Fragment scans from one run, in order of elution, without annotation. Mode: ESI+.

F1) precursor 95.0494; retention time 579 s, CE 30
# mz intensity
67.054 7.87
95.049 100.00

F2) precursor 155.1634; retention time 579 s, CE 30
# mz intensity
90.119 5.74
91.125 10.08
137.153 3.61
138.137 100.00
155.163 18.32

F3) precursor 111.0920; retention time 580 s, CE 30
# mz intensity
70.065 23.00
111.092 100.00

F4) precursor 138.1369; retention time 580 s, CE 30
# mz intensity
60.075 1.08
92.113 0.94
94.109 0.50
138.137 100.00

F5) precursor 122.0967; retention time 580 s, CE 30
# mz intensity
79.054 0.98
122.097 100.00

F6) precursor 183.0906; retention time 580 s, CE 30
# mz intensity
60.056 91.50
61.053 17.25
61.059 15.32
61.062 6.55
77.109 52.36
78.113 62.48
113.964 9.96
123.081 4.15
123.115 34.26
124.119 82.53
131.974 8.33
137.142 7.05
138.069 6.16
138.146 25.16
159.970 4.20
165.156 4.23
166.141 41.05
183.091 100.00

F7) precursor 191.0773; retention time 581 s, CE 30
# mz intensity
77.062 0.65
103.856 0.81
191.077 100.00

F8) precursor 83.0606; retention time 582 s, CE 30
# mz intensity
56.050 2.73
83.061 100.00

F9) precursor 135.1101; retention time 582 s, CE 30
# mz intensity
72.078 100.00
79.947 1.12
117.100 4.73
118.083 49.00
135.110 1.14

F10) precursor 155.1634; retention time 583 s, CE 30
# mz intensity
90.119 4.49
91.125 9.67
137.153 3.78
138.137 100.00
155.163 18.85

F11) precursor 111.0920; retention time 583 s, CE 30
# mz intensity
70.065 20.69
111.092 100.00

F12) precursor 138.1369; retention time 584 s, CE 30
# mz intensity
75.986 4.74
94.919 5.14
138.137 100.00

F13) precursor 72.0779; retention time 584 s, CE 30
# mz intensity
55.055 11.25
57.058 3.30
72.078 35.35
72.081 100.00

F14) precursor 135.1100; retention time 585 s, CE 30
# mz intensity
72.078 100.00
81.925 2.07
117.099 3.28
118.084 48.29

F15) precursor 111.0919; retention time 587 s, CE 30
# mz intensity
70.065 22.20
111.092 100.00

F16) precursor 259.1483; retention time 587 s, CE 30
# mz intensity
77.418 63.87
152.244 64.16
200.632 100.00
215.028 74.66
217.384 57.76
233.684 61.82

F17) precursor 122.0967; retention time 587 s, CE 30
# mz intensity
122.060 3.25
122.070 0.69
122.097 100.00

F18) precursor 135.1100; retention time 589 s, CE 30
# mz intensity
51.465 11.51
53.026 11.13
55.670 13.20
72.078 100.00
89.764 11.83
102.786 16.06
118.083 50.98

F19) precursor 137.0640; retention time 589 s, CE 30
# mz intensity
75.030 73.63
89.023 16.03
91.058 100.00

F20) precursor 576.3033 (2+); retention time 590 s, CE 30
# mz intensity
101.071 5.22
110.072 24.49
155.093 14.01
201.510 4.21
217.119 56.05
235.119 22.22
249.099 4.04
266.125 23.57
314.172 100.00
314.652 16.64
363.178 26.12
419.724 11.90
573.313 4.64
576.303 46.90
628.292 10.42
838.437 40.38
839.428 6.33
886.476 4.28

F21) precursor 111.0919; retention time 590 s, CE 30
# mz intensity
70.065 22.51
111.092 100.00

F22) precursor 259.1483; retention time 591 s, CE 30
# mz intensity
54.799 70.85
86.190 81.30
97.018 88.23
115.137 82.96
116.193 78.76
202.155 100.00

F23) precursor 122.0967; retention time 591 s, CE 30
# mz intensity
79.054 0.84
122.097 100.00

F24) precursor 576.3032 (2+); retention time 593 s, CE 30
# mz intensity
110.072 21.77
155.094 5.20
217.119 50.34
235.119 22.57
236.627 5.45
249.099 6.96
266.125 19.46
314.172 100.00
314.653 8.86
363.178 24.52
419.721 8.26
468.248 8.15
573.311 6.21
576.301 44.04
628.296 7.65
793.789 6.01
838.431 40.94
887.785 5.57

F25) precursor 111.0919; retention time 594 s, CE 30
# mz intensity
70.065 23.51
111.092 100.00

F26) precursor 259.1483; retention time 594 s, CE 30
# mz intensity
50.380 64.99
202.151 100.00

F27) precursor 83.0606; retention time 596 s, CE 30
# mz intensity
56.050 1.36
83.061 100.00

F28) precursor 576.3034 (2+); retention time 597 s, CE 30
# mz intensity
110.071 26.29
174.118 6.63
217.119 55.96
235.117 10.69
259.134 7.10
266.125 32.71
314.172 100.00
314.652 13.06
363.179 25.51
375.028 6.32
468.253 7.25
573.308 7.35
576.301 35.69
628.295 10.46
693.906 8.56
838.434 48.63
839.427 8.69
886.477 7.15

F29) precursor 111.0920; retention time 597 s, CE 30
# mz intensity
70.065 20.69
111.092 100.00

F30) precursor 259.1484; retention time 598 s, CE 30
# mz intensity
52.856 78.86
68.593 91.60
70.508 100.00
79.173 93.07
96.273 86.87
99.127 94.63
152.736 84.91

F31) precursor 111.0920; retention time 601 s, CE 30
# mz intensity
70.065 22.25
111.092 100.00

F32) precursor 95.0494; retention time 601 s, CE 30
# mz intensity
67.054 7.55
95.049 100.00

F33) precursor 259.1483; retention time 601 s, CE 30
# mz intensity
55.846 82.71
56.089 87.84
74.330 98.49
87.529 100.00
88.644 91.41
111.546 91.85

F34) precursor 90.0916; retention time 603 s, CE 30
# mz intensity
72.081 100.00

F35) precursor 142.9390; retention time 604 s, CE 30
# mz intensity
72.081 42.07
95.049 76.22
100.112 100.00
114.116 23.30

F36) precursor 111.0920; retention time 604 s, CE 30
# mz intensity
70.065 21.75
111.092 100.00

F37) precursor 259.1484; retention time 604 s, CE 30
# mz intensity
115.011 23.57
124.002 26.17
143.959 28.12
235.915 100.00

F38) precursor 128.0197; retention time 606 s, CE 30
# mz intensity
63.146 84.03
84.218 88.92
104.736 100.00
106.116 94.29

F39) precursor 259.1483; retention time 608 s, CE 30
# mz intensity
87.895 100.00
117.316 85.69
146.928 92.29
197.944 96.83

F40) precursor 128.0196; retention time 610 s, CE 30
# mz intensity
72.204 86.08
110.333 72.88
118.035 100.00

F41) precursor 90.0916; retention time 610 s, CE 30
# mz intensity
72.081 100.00

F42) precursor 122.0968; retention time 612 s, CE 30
# mz intensity
79.055 0.71
122.097 100.00

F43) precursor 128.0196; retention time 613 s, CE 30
# mz intensity
51.291 79.98
59.778 98.78
79.227 89.11
102.334 100.00

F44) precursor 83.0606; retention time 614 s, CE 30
# mz intensity
56.050 1.76
83.061 100.00

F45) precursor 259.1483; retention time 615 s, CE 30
# mz intensity
74.720 80.27
97.487 81.59
120.551 87.65
120.595 92.48
211.330 100.00
220.611 83.84

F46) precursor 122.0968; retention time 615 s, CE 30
# mz intensity
79.054 0.84
122.097 100.00

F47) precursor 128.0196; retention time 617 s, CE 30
# mz intensity
55.807 85.86
71.894 74.08
75.391 72.25
82.065 100.00
89.276 90.29
113.293 80.89

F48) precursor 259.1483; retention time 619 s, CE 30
# mz intensity
52.638 94.14
83.270 94.87
88.469 93.21
193.795 91.65
225.072 92.43
250.414 100.00

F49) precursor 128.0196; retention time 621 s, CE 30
# mz intensity
65.295 100.00
98.867 97.51
99.920 97.34

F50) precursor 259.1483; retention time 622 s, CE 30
# mz intensity
90.249 90.48
96.186 97.75
176.446 91.31
202.147 100.00

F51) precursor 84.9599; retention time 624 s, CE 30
# mz intensity
55.949 1.26
56.965 100.00
71.952 10.64
84.960 89.06

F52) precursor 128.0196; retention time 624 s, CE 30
# mz intensity
50.853 100.00
97.181 99.81

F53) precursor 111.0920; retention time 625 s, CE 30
# mz intensity
70.065 20.34
111.092 100.00

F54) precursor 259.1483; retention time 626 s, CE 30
# mz intensity
85.437 89.21
88.320 93.16
124.013 100.00
147.451 90.87
152.907 92.38
199.928 98.73

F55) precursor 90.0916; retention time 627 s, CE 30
# mz intensity
72.081 100.00

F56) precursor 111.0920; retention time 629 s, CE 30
# mz intensity
70.065 21.91
111.092 100.00

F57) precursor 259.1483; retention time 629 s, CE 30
# mz intensity
64.327 100.00
158.929 94.73
171.309 70.85
200.230 90.09
222.388 76.61

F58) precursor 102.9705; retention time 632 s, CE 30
# mz intensity
74.097 100.00
83.028 86.80

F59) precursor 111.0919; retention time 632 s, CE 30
# mz intensity
70.065 21.69
111.092 100.00

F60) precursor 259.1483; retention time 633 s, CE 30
# mz intensity
91.672 47.66
129.408 46.41
200.214 100.00
249.244 55.27

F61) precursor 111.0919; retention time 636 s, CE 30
# mz intensity
70.065 23.50
111.092 100.00

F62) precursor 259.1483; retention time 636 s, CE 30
# mz intensity
83.916 84.77
116.859 77.00
200.771 100.00

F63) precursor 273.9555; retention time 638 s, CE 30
# mz intensity
50.465 84.08
53.619 84.64
56.379 83.17
91.544 100.00
103.701 92.85
156.312 92.57
229.774 86.33

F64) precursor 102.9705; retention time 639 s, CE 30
# mz intensity
75.100 100.00
86.033 81.49
86.056 82.05

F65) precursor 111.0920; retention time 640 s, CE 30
# mz intensity
70.065 24.44
111.092 100.00

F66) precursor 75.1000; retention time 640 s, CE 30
# mz intensity
75.100 100.00

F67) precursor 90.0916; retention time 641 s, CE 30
# mz intensity
70.626 100.00

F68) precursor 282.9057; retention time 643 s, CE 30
# mz intensity
76.663 15.10
167.697 17.74
222.623 14.37
232.928 91.99
250.939 100.00

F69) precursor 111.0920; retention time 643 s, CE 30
# mz intensity
70.065 23.24
111.092 100.00

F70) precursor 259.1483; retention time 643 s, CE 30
# mz intensity
105.849 66.85
131.419 66.06
146.783 83.20
215.903 100.00

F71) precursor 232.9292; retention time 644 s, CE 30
# mz intensity
84.960 62.79
95.049 15.15
142.996 64.26
148.075 12.70
160.023 100.00
194.911 25.00
212.922 62.89
216.087 66.55
224.919 13.62
232.929 42.80

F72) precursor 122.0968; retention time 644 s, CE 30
# mz intensity
79.055 1.22
122.097 100.00

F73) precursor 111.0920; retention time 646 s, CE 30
# mz intensity
70.065 23.44
111.092 100.00

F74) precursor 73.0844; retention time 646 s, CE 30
# mz intensity
55.640 2.04
73.084 100.00

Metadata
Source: Homo sapiens
Mass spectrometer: Thermo Q Exactive Plus Orbitrap
Sample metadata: material: jejunum lumen supernatant; time: time point 19; method: HILIC, positive mode; factor: Time point 19
Title: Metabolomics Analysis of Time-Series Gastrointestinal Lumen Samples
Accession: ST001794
